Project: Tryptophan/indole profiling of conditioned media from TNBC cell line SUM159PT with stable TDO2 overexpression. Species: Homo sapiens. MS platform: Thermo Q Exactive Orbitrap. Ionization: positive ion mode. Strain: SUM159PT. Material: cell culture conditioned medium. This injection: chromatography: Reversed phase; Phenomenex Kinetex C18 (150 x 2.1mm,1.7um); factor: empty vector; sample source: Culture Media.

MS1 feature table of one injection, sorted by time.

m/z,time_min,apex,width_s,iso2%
115.964,4.33,5.1e5,4,-
114.971,4.33,1.9e5,29,-
113.968,4.33,7.5e4,8,-
133.975,4.33,7.3e4,30,-
124.041,4.33,6.1e4,4,-
172.996,4.33,5.5e4,7,-
182.993,4.33,5.2e4,14,-
234.947,4.33,4.8e4,12,-
331.915,4.33,3.7e4,9,-
89.002,4.33,3.6e4,11,-
183.981,4.33,2.8e4,2,-
155.001,4.33,2.7e4,3,-
369.460,4.33,2.5e4,4,-
228.007,4.33,2.4e4,2,-
185.023,4.33,2.3e4,2,-
143.081,4.33,2.2e4,6,-
193.930,4.34,4.8e4,38,-
130.977,4.34,3.1e4,32,-
91.542,4.34,3.1e4,9,-
125.972,4.34,2.9e4,7,-
142.967,4.34,2.9e4,24,-
120.065,4.34,2.6e4,2,-
208.943,4.34,2.5e4,14,-
142.097,4.34,2.4e4,5,-
112.075,4.34,2.4e4,13,-
115.028,4.34,2.4e4,2,-
132.048,4.34,2.3e4,2,-
196.993,4.34,2.3e4,5,-
259.894,4.34,2.1e4,3,-
110.017,4.35,9.0e4,7,-
154.985,4.36,5.8e4,4,-
235.169,4.36,3.0e4,20,-
228.232,4.36,2.2e4,15,-
153.948,4.37,2.6e4,4,-
173.001,4.37,2.0e4,4,-
113.960,4.38,7.6e4,9,-
138.495,4.38,4.1e4,4,-
124.041,4.38,3.8e4,6,-
224.988,4.38,2.2e4,3,-
176.952,4.38,2.0e4,4,-
113.960,4.38,7.8e4,6,-
183.985,4.38,4.1e4,3,-
141.953,4.38,2.3e4,11,-
120.065,4.38,2.3e4,2,-
170.980,4.38,2.2e4,3,-
146.081,4.38,1.5e4,3,-
137.964,4.39,2.1e4,7,-
128.107,4.39,1.8e4,4,-
227.011,4.39,2.4e4,4,-
101.011,4.39,2.1e4,3,-
187.126,4.40,2.0e4,5,-
182.978,4.41,3.4e4,2,-
225.015,4.41,2.6e4,1,-
228.007,4.41,1.7e4,4,-
109.515,4.42,4.6e4,27,-
98.509,4.42,9.7e4,7,-
101.011,4.42,2.4e4,4,-
81.045,4.42,1.8e4,2,-
112.519,4.43,5.7e4,5,-
142.097,4.43,1.9e4,4,-
96.515,4.43,1.9e4,2,-
122.547,4.44,4.5e5,2,-
130.533,4.44,8.4e4,3,-
127.075,4.44,4.2e4,7,-
160.971,4.44,2.9e4,26,-
138.980,4.44,2.8e4,9,-
114.021,4.44,2.4e4,3,-
350.932,4.44,1.9e4,3,-
113.969,4.45,2.4e4,6,-
153.948,4.47,1.7e4,3,-
120.015,4.48,2.2e4,4,-
158.117,4.48,1.7e4,6,-
343.450,4.48,1.7e4,7,-
115.964,4.48,3.2e5,2,-
113.968,4.48,6.7e4,19,-
110.017,4.48,5.7e4,6,-
182.978,4.48,3.5e4,8,-
101.011,4.48,3.0e4,3,-
153.956,4.48,2.5e4,27,-
158.968,4.48,2.0e4,3,-
146.081,4.48,1.6e4,3,-
154.984,4.49,5.3e4,13,-
127.075,4.49,4.6e4,3,-
241.215,4.49,2.5e4,3,-
166.981,4.49,2.3e4,13,-
135.117,4.49,2.3e4,5,-
123.080,4.49,2.3e4,8,-
132.048,4.49,2.1e4,9,-
163.965,4.49,2.0e4,3,-
201.008,4.49,1.8e4,2,-
181.122,4.49,1.9e4,7,-
90.008,4.50,7.3e4,6,-
112.519,4.50,3.9e4,5,-
225.015,4.50,2.3e4,2,-
226.975,4.50,1.9e4,4,-
86.006,4.51,2.6e4,9,-
199.180,4.51,2.4e4,13,-
115.964,4.52,3.3e5,4,-
154.998,4.52,4.6e4,2,-
268.103,4.52,1.9e4,6,-
